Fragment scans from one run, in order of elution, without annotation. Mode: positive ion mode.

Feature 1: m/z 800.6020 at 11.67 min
265.2783:29  309.3086:999  310.3114:246  311.3161:31  734.5519:28  735.0540:20  798.1222:59  798.6262:63  800.6014:803

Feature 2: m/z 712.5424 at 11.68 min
121.1126:20  135.1293:18  265.2787:27  283.2910:19  309.3095:747  310.3124:194  311.3209:33  712.5423:999

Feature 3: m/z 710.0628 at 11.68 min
135.1296:20  265.2782:32  309.3093:999  310.3126:220  311.3195:39

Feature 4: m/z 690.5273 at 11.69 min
121.1119:13  265.2777:32  283.2919:50  309.3095:620  310.3116:126  311.3175:20  687.0297:15  687.5248:17  690.5262:999

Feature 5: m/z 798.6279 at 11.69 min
265.2774:23  309.3090:999  310.3128:208  311.3175:35  795.6255:30  798.6248:35

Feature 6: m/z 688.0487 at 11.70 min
95.0950:29  109.1101:25  133.0995:23  135.1293:28  177.1335:25  265.2797:65  283.2939:37  309.3092:999  310.3127:223  311.3174:42
655.4936:24  685.5061:115  686.5203:86

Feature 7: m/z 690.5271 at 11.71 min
109.1114:13  121.1125:13  135.1307:28  265.2778:37  283.2897:41  309.3092:628  310.3122:145  311.3204:27  687.5242:14  690.5273:999

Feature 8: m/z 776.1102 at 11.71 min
265.2796:24  309.3090:999  310.3126:243  311.3160:40  772.5986:36  773.6091:22  776.1091:34

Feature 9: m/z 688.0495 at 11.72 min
95.0940:29  109.1113:22  265.2810:48  283.2939:24  309.3092:999  310.3127:249  311.3170:41  685.5084:54  686.5172:57

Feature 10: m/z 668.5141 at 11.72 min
95.0961:23  109.1124:15  121.1095:18  265.2760:30  283.2906:74  284.2957:14  309.3092:452  310.3144:120  311.3173:23  665.5159:29
666.5183:20  668.5115:999

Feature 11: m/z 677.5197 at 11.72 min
97.1112:17  123.1314:22  265.2774:25  266.2879:18  283.2921:275  284.2983:44  309.3095:736  310.3131:143  311.3192:39  349.2273:19
674.5156:34  675.5262:131  675.6158:197  677.5159:999

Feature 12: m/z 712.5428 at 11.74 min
265.2781:28  283.2901:17  309.3096:685  310.3128:164  311.3173:20  712.5432:999

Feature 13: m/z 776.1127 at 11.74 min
265.2796:24  309.3094:999  310.3131:230  311.3170:29  772.6017:24  776.1109:30

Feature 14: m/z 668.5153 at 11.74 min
95.0961:10  97.1121:11  121.1089:10  133.1018:14  135.1321:19  247.2647:15  265.2777:25  283.2946:54  284.2937:17  309.3087:374
310.3136:95  311.3193:15  665.5129:17  668.5132:999

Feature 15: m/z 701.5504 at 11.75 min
265.2802:24  283.2924:54  309.3094:999  310.3125:224  311.3154:34  558.3947:22  668.5114:39  669.0215:23  699.4265:33  699.5327:622
700.0341:555  701.5469:313

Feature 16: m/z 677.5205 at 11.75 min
97.1133:21  109.1132:29  283.2914:309  284.2968:61  309.3094:999  310.3137:187  311.3156:39  536.3851:21  674.5083:27  674.9897:21
675.5316:114  675.6201:128  677.5192:992

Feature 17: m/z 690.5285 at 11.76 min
95.0939:13  121.1133:12  135.1313:17  247.2663:16  265.2798:26  283.2905:14  309.3098:533  310.3135:121  311.3174:17  690.5277:999

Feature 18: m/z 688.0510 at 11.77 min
95.0955:28  121.1133:27  265.2795:42  283.2948:25  309.3095:999  310.3133:250  311.3166:30  685.5243:21  686.5248:28

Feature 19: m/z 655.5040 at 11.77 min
133.1002:22  135.1292:34  283.2922:163  284.2936:27  309.2693:28  309.3097:419  310.3146:109  311.3225:42  653.3989:165  655.5045:999

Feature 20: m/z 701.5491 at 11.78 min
133.1011:22  283.2902:63  309.3104:999  310.3127:224  311.3178:48  558.3957:27  668.5172:67  669.0094:43  698.4301:23  699.0196:26
699.5356:852  700.0363:801  701.5477:283

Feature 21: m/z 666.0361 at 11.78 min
95.0948:20  97.1098:25  109.1127:35  135.1288:24  149.1480:24  247.2666:26  265.2799:53  266.2787:23  283.2922:35  309.3101:999
310.3145:262  311.3197:66  536.3810:21  664.5100:39

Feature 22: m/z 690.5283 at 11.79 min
121.1140:13  135.1298:11  247.2678:12  265.2796:24  283.2915:20  309.3102:546  310.3132:140  311.3176:19  690.5287:999

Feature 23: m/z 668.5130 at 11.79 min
95.0947:7  109.1110:8  135.1313:12  247.2686:8  265.2808:18  283.2921:17  309.3100:335  310.3147:64  311.3213:14  665.5038:7
668.5139:999

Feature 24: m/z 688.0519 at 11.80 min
135.1307:26  265.2800:32  283.2908:32  309.3104:999  310.3132:249  311.3190:40  685.5236:25

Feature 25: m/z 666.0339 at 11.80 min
83.0941:25  95.0947:24  99.0548:21  121.1135:27  135.1316:54  247.2676:24  265.2798:47  283.2932:41  309.3105:999  310.3128:194
311.3196:49  663.5131:21  664.5197:35

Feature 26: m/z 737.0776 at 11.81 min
309.3101:132  310.3141:37  734.5596:999  735.0612:905  735.5623:478  737.0771:112

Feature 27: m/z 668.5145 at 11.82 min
83.0931:9  95.0963:14  109.1127:12  121.1133:8  135.1302:14  265.2790:24  283.2939:24  284.2936:8  309.3103:376  310.3141:89
311.3202:18  668.5140:999

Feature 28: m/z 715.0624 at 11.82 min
309.3102:151  310.3142:41  712.5447:999  713.0461:882  713.5474:434  715.0611:124

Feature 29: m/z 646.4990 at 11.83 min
283.2848:18  309.3105:257  310.3164:61  642.9954:21  643.5015:69  646.4990:999

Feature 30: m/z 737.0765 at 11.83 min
309.3094:159  310.3140:54  734.5600:999  735.0621:884  735.5630:470  737.0754:162

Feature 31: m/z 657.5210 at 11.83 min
283.2928:51  284.2940:27  309.3104:408  310.3143:100  311.3267:43  654.4183:25  655.5048:999  655.5953:26  655.9131:30  656.0065:594
657.5200:576

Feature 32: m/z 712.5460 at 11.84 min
265.2799:26  309.3109:747  310.3141:171  311.3203:25  712.5458:999

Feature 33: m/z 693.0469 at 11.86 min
309.3105:151  310.3126:36  690.5301:999  691.0322:860  691.5333:426  693.0464:156

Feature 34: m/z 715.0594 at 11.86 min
309.3108:124  310.3144:38  712.5455:999  713.0475:849  713.5496:436  715.0629:117

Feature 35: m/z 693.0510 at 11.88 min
309.3112:112  310.3151:33  690.5308:999  691.0328:879  691.5338:429  693.0503:145

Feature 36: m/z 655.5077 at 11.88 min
265.2776:26  283.2919:198  284.2953:49  309.3107:587  310.3151:149  311.3190:49  652.4818:33  652.9832:31  653.3982:142  653.4658:33
653.9778:29  655.5048:999

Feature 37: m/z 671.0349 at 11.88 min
309.3114:89  310.3149:27  668.5157:999  669.0180:862  669.5196:398  671.0329:164

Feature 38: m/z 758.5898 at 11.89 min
165.1821:28  184.0924:104  309.3109:999  310.3145:214  311.3231:48  339.3599:80  393.2489:33  690.5331:159  691.0297:69  691.5363:53
756.1108:49  756.5767:727  757.0765:591  758.5957:880

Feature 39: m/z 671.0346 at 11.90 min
309.3123:110  310.3152:27  668.5162:999  669.0174:836  669.5199:376  671.0329:182

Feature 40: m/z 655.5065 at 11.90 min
133.1166:34  283.2939:206  309.2384:32  309.3112:918  310.3151:174  311.3243:31  516.3884:37  653.4039:205  653.4861:52  655.5081:999

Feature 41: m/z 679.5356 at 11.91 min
95.0989:27  265.2822:24  283.2946:49  309.3120:999  310.3150:246  311.3174:52  646.5029:26  646.9994:21  676.5331:50  677.4882:142
677.5208:189  678.0254:199  679.5389:189

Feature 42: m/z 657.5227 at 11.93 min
95.0975:31  283.2896:40  309.2578:33  309.3122:999  310.3147:248  311.3215:57  654.4187:42  655.4312:60  655.5075:636  655.6148:35
656.0061:365  657.5229:744

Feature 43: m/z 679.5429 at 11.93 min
283.2944:96  284.2950:32  309.2635:35  309.3125:999  310.3141:202  646.5005:52  646.9989:59  676.5299:58  677.4775:229  677.5222:251
678.0311:204  679.5367:231

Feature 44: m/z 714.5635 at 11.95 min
95.0955:27  121.1132:21  265.2815:26  309.3120:808  310.3154:214  311.3216:54  339.3594:20  353.3443:20  393.2523:33  577.5797:30
712.0997:18  712.5498:411  713.0514:361  714.5646:999

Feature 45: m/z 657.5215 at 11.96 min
283.2922:99  309.3120:759  310.3151:216  311.3211:51  654.4100:57  654.4913:40  655.4023:56  655.5034:417  656.0104:239  657.5233:999

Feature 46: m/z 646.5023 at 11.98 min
83.0939:7  95.0980:7  123.1275:8  265.2795:20  309.2480:7  309.3118:270  310.3162:57  643.4960:7  644.5131:7  646.5023:999

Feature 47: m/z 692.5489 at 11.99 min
95.0951:14  109.1124:15  111.1278:13  121.1135:14  135.1310:17  265.2794:21  309.3121:626  310.3167:168  311.3246:23  689.5215:16
690.5336:459  691.0329:360  692.5491:999

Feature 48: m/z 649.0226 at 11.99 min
309.3113:62  646.5024:999  647.0047:806  647.5068:343  649.0182:181

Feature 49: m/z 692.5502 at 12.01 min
95.0954:18  109.1132:15  121.1142:18  135.1327:14  247.2695:14  265.2820:26  309.3124:659  310.3152:155  311.3220:45  349.2224:15
393.2524:18  690.5337:278  691.0342:188  692.5500:999

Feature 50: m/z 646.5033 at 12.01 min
121.1141:11  135.1301:15  136.1356:7  247.2625:7  265.2780:12  309.3120:242  310.3163:63  311.3157:9  646.5026:999

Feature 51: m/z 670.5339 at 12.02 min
265.2833:23  309.3126:445  310.3178:122  311.3220:25  393.2545:16  668.3712:17  668.5178:758  669.0197:619  670.5336:999

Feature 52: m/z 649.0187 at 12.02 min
309.3123:92  310.3168:33  646.5022:999  647.0045:846  647.5050:410  649.0204:324

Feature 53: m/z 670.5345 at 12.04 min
95.0946:14  109.1134:12  121.1148:16  149.1486:10  265.2812:21  309.3125:433  310.3156:103  311.3233:18  353.3423:9  393.2544:11
668.5200:448  669.0213:338  670.5355:999

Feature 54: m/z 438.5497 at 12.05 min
421.2501:999  435.2688:532  436.2678:999

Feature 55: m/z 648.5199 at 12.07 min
95.0959:15  309.3134:236  310.3191:64  646.5049:721  646.9216:20  647.0057:509  648.5211:999

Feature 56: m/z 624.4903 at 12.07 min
135.1296:25  283.2924:68  309.3134:304  310.3166:63  331.9918:25  540.0671:54  558.0830:25  621.4276:46  621.4858:54  622.0196:28
622.0948:354  624.4893:999

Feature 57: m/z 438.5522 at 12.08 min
186.2370:689  421.2560:999  435.2693:773  436.2750:573

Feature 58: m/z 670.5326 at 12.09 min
83.0945:13  95.0960:18  121.1133:17  135.1318:15  247.2690:10  265.2810:21  309.3119:484  310.3150:116  311.3224:21  393.2479:13
668.5164:175  669.0189:150  670.5328:999

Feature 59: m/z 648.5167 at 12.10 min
95.0956:9  109.1142:11  309.3116:211  310.3151:47  311.3191:12  646.5024:422  647.0031:339  648.5171:999

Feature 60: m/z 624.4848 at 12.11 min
265.2810:52  283.2933:78  309.3121:405  310.3141:105  311.3231:46  558.0738:36  621.4772:84  622.0905:612  622.4663:40  624.4850:999

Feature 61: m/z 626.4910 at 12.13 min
137.1475:15  283.2874:45  309.3044:271  310.3095:38  623.0808:20  623.5853:16  624.4748:671  624.7303:17  624.9755:431  626.4905:999

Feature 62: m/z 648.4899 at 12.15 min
83.0909:6  95.0918:9  97.1062:7  121.1088:6  135.1242:9  247.2587:8  265.2732:12  309.2985:247  310.3012:56  311.3070:12
349.2019:5  646.4749:191  646.9765:145  648.4896:999

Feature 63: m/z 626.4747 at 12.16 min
283.2823:12  309.2988:138  310.3019:50  311.3127:16  489.3883:16  623.0703:25  624.4595:551  624.7614:12  624.9609:425  626.4755:999

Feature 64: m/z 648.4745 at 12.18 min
83.0891:14  95.0883:28  109.1052:17  121.1064:27  135.1237:15  247.2503:15  265.2637:34  309.2909:639  310.2950:163  311.3006:25
349.1964:16  646.4592:215  646.9583:154  648.4738:999

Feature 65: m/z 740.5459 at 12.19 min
120.9710:378  164.0151:999  265.2640:75  577.5402:506  578.5438:220  597.5082:66  599.5236:472  600.5270:207  603.5571:421  604.5610:112
697.5021:357  698.5049:174  738.5302:85  740.5463:603

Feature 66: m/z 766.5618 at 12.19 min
120.9707:242  164.0151:613  309.2906:127  441.2542:103  603.5558:255  604.5590:126  625.5397:295  626.5434:147  723.5215:218  724.5237:120
762.5303:226  763.5326:999  764.5360:330  766.5633:430

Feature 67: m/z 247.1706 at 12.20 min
83.0598:36  107.0621:106  124.0888:999  148.0899:164  165.1172:94

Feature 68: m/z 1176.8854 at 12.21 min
309.2837:999  310.2869:206  311.2912:29  353.3110:25  1176.8840:109

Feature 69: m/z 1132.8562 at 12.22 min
309.2838:999  310.2874:184  311.2910:24  353.3118:23  1132.8556:111

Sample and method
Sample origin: Leptospira
MS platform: maXis
Medium: EMJH
Method: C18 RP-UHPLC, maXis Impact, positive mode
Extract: 10 mL culture volume extracted
Repository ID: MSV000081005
